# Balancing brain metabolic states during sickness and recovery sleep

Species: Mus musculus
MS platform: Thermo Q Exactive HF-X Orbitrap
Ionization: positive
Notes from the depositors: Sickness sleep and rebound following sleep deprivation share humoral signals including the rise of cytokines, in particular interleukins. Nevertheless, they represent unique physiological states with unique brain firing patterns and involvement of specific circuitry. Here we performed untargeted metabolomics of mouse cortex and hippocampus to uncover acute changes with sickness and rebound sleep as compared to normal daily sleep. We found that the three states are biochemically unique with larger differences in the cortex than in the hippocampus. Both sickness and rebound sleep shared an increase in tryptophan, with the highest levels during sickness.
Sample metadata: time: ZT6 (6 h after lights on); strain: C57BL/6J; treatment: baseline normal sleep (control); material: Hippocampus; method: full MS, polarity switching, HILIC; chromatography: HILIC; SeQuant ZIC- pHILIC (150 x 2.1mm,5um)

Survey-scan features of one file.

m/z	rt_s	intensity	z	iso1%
97.0760	274	7.1e5	-	-
151.0967	274	7.1e5	-	-
119.0810	274	5.8e5	-	-
115.0865	274	5.6e5	-	-
136.0869	274	3.7e5	-	-
194.0845	275	3.0e6	-	-
137.0684	275	1.1e6	-	-
319.0957	275	1.0e6	1	12
159.0628	276	3.5e6	1	6
262.1330	276	7.4e5	-	-
241.7051	276	4.4e5	-	-
229.2354	276	4.3e5	-	-
72.0525	276	4.1e5	-	-
138.0548	276	3.3e5	-	-
111.0440	277	5.9e5	-	-
385.2062	277	5.4e5	-	-
187.1076	277	5.2e5	-	-
215.1084	277	5.1e5	-	-
442.2255	277	4.5e5	-	-
277.1254	277	2.9e5	-	-
255.1435	279	3.8e6	1	12
297.1701	279	1.8e6	-	-
166.0723	279	1.5e6	-	-
158.1175	279	1.2e6	1	9
424.2026	279	9.9e5	-	-
451.2450	279	3.5e5	-	-
186.0932	279	3.4e5	-	-
160.0968	280	4.5e6	1	7
228.2321	280	2.9e6	-	-
155.1106	280	2.9e6	1	14
245.1189	280	9.6e5	-	-
82.0651	280	9.5e5	-	-
112.0757	280	8.7e5	-	-
154.1103	280	3.3e5	-	-
445.1643	280	3.1e5	-	-
263.1294	281	3.5e6	1	9
425.1989	281	1.8e6	1	16
89.0597	281	1.1e6	-	-
129.1046	281	8.6e5	-	-
266.1231	281	4.6e5	-	-
154.1228	281	4.0e5	-	-
283.1441	281	3.9e5	-	-
150.0266	282	5.9e5	-	-
113.0345	283	2.0e6	-	-
80.0494	283	1.4e6	-	-
79.0211	283	4.8e5	-	-
154.1110	283	4.6e5	-	-
136.0870	283	2.9e5	-	-
137.0938	284	1.5e6	1	7
182.1604	284	1.2e6	-	-
137.0670	284	8.3e5	-	-
528.2619	284	4.0e5	-	-
194.0845	285	3.4e6	-	-
383.2066	285	9.2e5	-	-
456.2456	285	4.9e5	-	-
125.0362	285	3.0e5	-	-
137.0840	286	1.1e6	-	-
446.2185	288	3.4e5	-	-
113.0345	289	4.4e6	-	-
197.1131	290	6.2e6	1	5
218.1386	290	5.5e6	1	10
229.1545	290	4.5e5	-	-
205.0989	290	4.3e5	-	-
137.0936	290	3.6e5	-	-
85.0760	291	2.4e6	-	-
101.0709	291	1.5e6	-	-
112.0869	291	8.4e5	-	-
103.0866	291	6.0e5	-	-
119.0815	291	4.5e5	-	-
267.0584	291	3.8e5	-	-
135.1015	292	3.5e6	-	-
245.0766	292	1.3e6	-	-
130.0862	294	2.5e6	1	5
122.0689	298	1.0e6	-	-
102.0661	300	6.0e6	1	3
85.0760	300	2.6e6	-	-
103.0865	300	8.2e5	-	-
175.1100	304	2.0e6	-	-
194.0844	304	2.0e6	-	-
240.1088	304	1.7e6	1	10
159.0277	304	4.2e5	-	-
273.0838	304	3.8e5	-	-
121.0698	306	4.5e5	-	-
103.0542	307	1.5e6	-	-
121.0832	308	1.1e6	-	-
137.0584	308	3.3e5	-	-
197.0780	308	3.0e5	-	-
167.0895	309	4.9e6	-	-
135.1015	309	3.3e6	-	-
302.1243	309	2.6e6	1	13
176.1086	310	4.5e5	-	-
125.0709	311	5.2e6	-	-
312.1515	311	3.1e6	-	-
138.0428	311	5.6e5	-	-
139.0977	311	4.2e5	-	-
176.0932	311	3.6e5	-	-
118.0650	312	7.3e5	-	-
126.0774	312	4.8e5	-	-
176.1090	313	5.9e5	-	-
158.0899	313	4.7e5	-	-
144.0807	313	3.5e5	-	-
178.1176	313	3.5e5	-	-
175.1101	315	6.2e6	-	-
103.0542	315	2.3e6	1	7
140.0793	315	7.7e5	-	-
137.0586	315	3.0e5	-	-
130.0498	316	3.6e6	-	-
204.1229	316	3.5e6	-	-
111.0810	316	3.0e6	-	-
132.1018	316	1.8e6	-	-
149.0597	316	6.5e5	1	13
152.1075	316	5.4e5	-	-
131.0491	316	5.2e5	-	-
166.0696	316	3.7e5	-	-
125.0709	317	4.9e6	-	-
330.0593	317	4.6e6	1	10
128.1013	317	2.5e6	-	-
166.0887	317	1.0e6	-	-
129.1067	317	5.9e5	-	-
166.0910	317	4.9e5	-	-
107.0491	317	4.7e5	-	-
166.0816	317	4.4e5	-	-
198.0872	317	3.8e5	-	-
414.2446	317	3.3e5	-	-
137.0495	317	3.1e5	-	-
135.1015	318	3.4e6	-	-
176.1190	318	5.0e5	1	20
212.0889	318	4.1e5	-	-
412.2023	318	3.1e5	-	-
83.0603	319	1.8e6	-	-
85.0760	319	8.5e5	-	-
176.0938	319	4.3e5	-	-
103.0866	319	3.3e5	-	-
194.0845	320	5.5e6	-	-
125.0709	320	5.4e6	-	-
144.1019	320	1.4e6	-	-
663.4528	320	3.9e5	-	-
166.1043	320	2.9e5	-	-
135.1015	321	3.6e6	-	-
129.1102	321	6.5e5	-	-
220.1007	321	4.4e5	-	-
98.0713	323	2.2e6	-	-
140.0818	323	1.6e6	-	-
268.1037	323	1.6e6	-	-
112.0869	323	1.5e6	-	-
179.0927	323	1.0e6	-	-
84.0556	323	9.5e5	-	-
123.0665	323	9.3e5	-	-
122.0712	323	9.2e5	-	-
165.0771	323	8.4e5	-	-
113.0709	323	7.9e5	-	-
110.0713	323	7.3e5	-	-
137.0821	323	7.0e5	-	-
149.0822	323	6.6e5	-	-
136.0869	323	6.2e5	-	-
97.0760	323	5.8e5	-	-
152.0819	323	5.7e5	-	-
154.0975	323	5.7e5	-	-
126.0661	323	5.2e5	-	-
163.0978	323	5.2e5	-	-
193.1084	323	5.0e5	-	-
170.0923	323	4.5e5	-	-
138.0662	323	4.4e5	-	-
156.0768	323	4.2e5	-	-
164.0931	323	4.1e5	-	-
161.0822	323	4.1e5	-	-
202.1085	323	3.8e5	-	-
167.0924	323	3.8e5	-	-
119.0703	323	3.7e5	-	-
194.1035	323	3.6e5	-	-
155.0928	323	3.5e5	-	-
125.0821	323	3.5e5	-	-
164.0819	323	3.4e5	-	-
128.0818	323	3.4e5	-	-
209.1033	323	3.3e5	-	-
168.0768	323	3.1e5	-	-
150.0661	323	3.0e5	-	-
117.0658	323	2.9e5	-	-
141.0771	323	2.9e5	-	-
84.0444	324	9.9e5	-	-
301.1391	324	3.1e5	-	-
239.1388	325	4.5e6	-	-
122.0811	325	1.4e6	-	-
76.0756	325	4.1e5	-	-
274.0917	325	2.9e5	-	-
175.1101	326	2.7e6	-	-
169.0842	326	3.5e5	-	-
219.0974	327	5.3e6	-	-
184.0604	327	4.0e5	-	-
545.4599	327	3.8e5	-	-
194.0845	328	5.3e6	-	-
130.0498	329	6.2e6	-	-
84.0444	329	1.2e6	-	-
517.4286	329	5.6e5	-	-
129.0658	329	3.7e5	-	-
237.0966	330	1.2e6	-	-
171.0764	330	5.1e5	-	-
129.1046	332	6.0e6	-	-
292.1498	332	4.2e5	-	-
322.1603	332	3.6e5	-	-
298.0964	332	3.2e5	-	-
122.0811	333	1.8e6	-	-
85.0760	333	1.1e6	-	-
172.0967	335	4.2e5	-	-
219.0862	336	2.0e6	-	-
112.0505	336	1.4e6	-	-
240.1420	337	6.3e5	-	-
254.1231	337	5.7e5	-	-
131.0532	338	3.1e5	-	-
280.1387	340	1.0e6	-	-
85.0284	340	7.3e5	-	-
313.1752	340	4.4e5	-	-
194.0845	341	5.7e6	-	-
239.1387	341	5.1e6	-	-
139.1190	341	2.9e6	-	-
193.1334	341	5.7e5	-	-
112.0505	342	2.7e6	1	4
86.0964	345	1.1e6	-	-
172.0603	345	7.8e5	-	-
228.0976	345	4.9e5	-	-
194.0481	345	3.4e5	-	-
184.0637	346	3.8e5	-	-
98.0712	347	1.5e6	-	-
73.0759	347	1.1e6	-	-
112.0868	347	8.6e5	-	-
154.1073	347	6.4e5	-	-
85.0284	349	1.3e6	-	-
381.0703	349	3.4e5	-	-
92.1101	350	2.5e6	-	-
148.0604	350	1.1e6	-	-
204.1171	351	1.2e6	-	-
204.1459	351	8.1e5	-	-
262.1645	352	3.5e6	1	16
647.4577	354	3.9e5	-	-
322.1061	355	1.0e6	1	15
132.0907	355	5.0e5	-	-
118.0768	355	4.3e5	-	-
204.1335	355	3.5e5	-	-
383.2169	355	3.4e5	-	-
105.0334	355	3.0e5	-	-
132.0990	357	5.7e5	-	-
139.1155	357	3.9e5	-	-
242.1577	357	3.9e5	-	-
210.0791	357	3.8e5	-	-
132.0981	357	3.0e5	-	-
132.1135	358	6.5e5	-	-
118.0961	358	4.9e5	-	-
204.1172	359	2.4e6	-	-
204.1437	359	7.6e5	-	-
370.2330	359	5.4e5	-	-
204.1138	359	5.1e5	-	-
133.0988	359	3.5e5	-	-
239.1058	359	3.0e5	-	-
204.1273	360	3.1e6	-	-
138.1157	360	2.4e6	-	-
204.1459	360	2.2e6	-	-
203.2774	360	3.0e5	-	-
173.1283	360	3.0e5	-	-
377.2502	360	3.0e5	-	-
204.0981	361	1.7e6	1	10
212.1192	361	7.5e5	-	-
204.1120	361	4.4e5	-	-
168.0688	361	4.3e5	-	-
98.0712	362	4.7e6	-	-
130.0498	362	4.4e6	-	-
137.0808	362	2.9e6	-	-
241.1543	362	2.8e6	-	-
112.0868	362	2.8e6	-	-
268.1035	362	2.3e6	-	-
101.0709	362	1.5e6	-	-
140.0817	362	1.3e6	-	-
205.1205	362	1.2e6	1	10
83.0603	362	1.1e6	-	-
123.0664	362	1.1e6	-	-
110.0712	362	9.7e5	-	-
212.0895	362	8.6e5	-	-
97.0760	362	7.5e5	-	-
154.1073	362	7.1e5	-	-
156.0767	362	6.9e5	-	-
84.0555	362	6.3e5	-	-
73.0759	362	6.1e5	-	-
152.0818	362	6.0e5	-	-
102.0661	362	6.0e5	-	-
113.0708	362	5.9e5	-	-
95.0603	362	5.7e5	-	-
111.0552	362	5.5e5	-	-
138.0662	362	5.5e5	-	-
126.0661	362	4.9e5	-	-
139.1219	362	4.8e5	-	-
119.0702	362	4.3e5	-	-
128.0817	362	3.5e5	-	-
184.1080	362	2.9e5	-	-
85.0283	363	4.9e6	1	4
144.1018	363	1.4e6	-	-
343.1891	363	4.8e5	-	-
155.1065	363	3.7e5	-	-
204.9735	363	3.5e5	-	-
84.0443	364	2.1e6	-	-
145.0495	364	1.9e6	-	-
116.0705	364	1.5e6	-	-
144.9821	364	1.2e6	-	-
118.0891	364	5.2e5	-	-
122.0712	364	4.3e5	-	-
118.0765	364	3.9e5	-	-
205.0816	364	3.0e5	-	-
228.1229	364	3.0e5	-	-
204.1000	366	2.0e6	-	-
132.1052	366	5.0e5	-	-
339.1635	366	4.0e5	-	-
339.3447	366	3.6e5	-	-
204.1367	366	3.4e5	-	-
284.2944	367	2.3e6	-	-
516.4252	367	2.2e6	-	-
204.1472	367	1.9e6	-	-
119.0855	367	1.8e6	-	-
355.2837	367	1.5e6	1	26
327.2524	367	1.3e6	1	17
488.3938	367	1.2e6	1	31
714.4676	367	1.1e6	1	53
276.1954	367	7.3e5	-	-
332.1463	367	5.3e5	-	-
135.0804	367	3.8e5	-	-
383.3149	367	3.2e5	-	-
157.0607	369	3.6e6	-	-
201.0521	369	2.9e6	1	4
204.1454	369	1.1e6	-	-
144.1383	369	7.9e5	-	-
201.0869	369	4.8e5	-	-
223.0340	369	4.2e5	-	-
159.0651	369	3.7e5	-	-
186.1123	369	3.0e5	-	-
204.1185	370	1.2e6	-	-
139.0501	371	7.3e5	-	-
209.0921	371	3.0e5	-	-
130.0862	372	1.1e6	-	-
139.1120	372	5.6e5	-	-
185.1535	372	3.0e5	-	-
98.0712	373	1.1e6	-	-
212.0897	376	9.2e5	-	-
195.1226	376	4.1e5	-	-
407.1991	377	1.6e6	1	12
270.0848	377	4.3e5	-	-
67.2707	377	3.2e5	-	-
150.0582	378	1.8e6	-	-
138.0428	378	1.7e6	-	-
537.1680	378	1.6e6	1	16
291.0694	378	1.5e6	1	11
400.1821	378	1.3e6	1	25
307.0434	378	7.1e5	-	-
138.0547	378	5.9e5	-	-
110.0348	378	3.3e5	-	-
559.1499	378	3.2e5	-	-
372.1508	379	2.2e6	1	18
124.0967	379	2.0e6	-	-
212.0891	379	9.9e5	-	-
218.1102	379	4.1e5	-	-
158.0811	379	3.2e5	-	-
350.2063	379	3.1e5	-	-
480.1753	379	3.0e5	-	-
146.9802	380	6.3e5	-	-
141.1232	381	3.1e5	-	-
213.1231	381	3.0e5	-	-
135.1015	382	3.2e6	-	-
139.1209	382	1.0e6	-	-
137.0592	382	7.9e5	-	-
139.1227	382	4.9e5	-	-
91.1068	382	4.4e5	-	-
210.1335	384	2.5e6	-	-
199.0633	384	3.9e5	-	-
111.1167	385	4.6e5	-	-
195.1226	385	4.1e5	-	-
163.0752	386	3.6e5	-	-
249.1521	387	5.5e5	-	-
424.1521	387	3.2e5	-	-
119.0160	388	3.0e5	-	-
155.0686	389	3.9e6	-	-
115.0753	389	6.1e5	-	-
150.0727	389	4.8e5	-	-
150.0549	389	4.5e5	-	-
248.1489	390	5.6e6	-	-
109.0632	390	4.1e6	-	-
107.0653	390	7.3e5	-	-
151.0576	390	4.4e5	-	-
158.0678	392	4.2e6	-	-
104.0527	392	2.4e6	1	6
155.0750	392	1.4e6	-	-
98.0711	392	1.1e6	-	-
212.0687	392	6.5e5	-	-
173.0920	392	5.1e5	-	-
352.1231	392	4.7e5	-	-
392.1478	393	2.2e6	1	15
140.0442	393	4.6e5	-	-
350.1027	393	3.9e5	-	-
102.0549	394	7.9e5	-	-
157.0713	394	7.1e5	-	-
356.1164	394	4.2e5	-	-
155.0687	395	4.1e6	-	-
125.0709	395	3.6e6	-	-
367.1593	395	4.2e5	-	-
361.1454	395	3.0e5	-	-
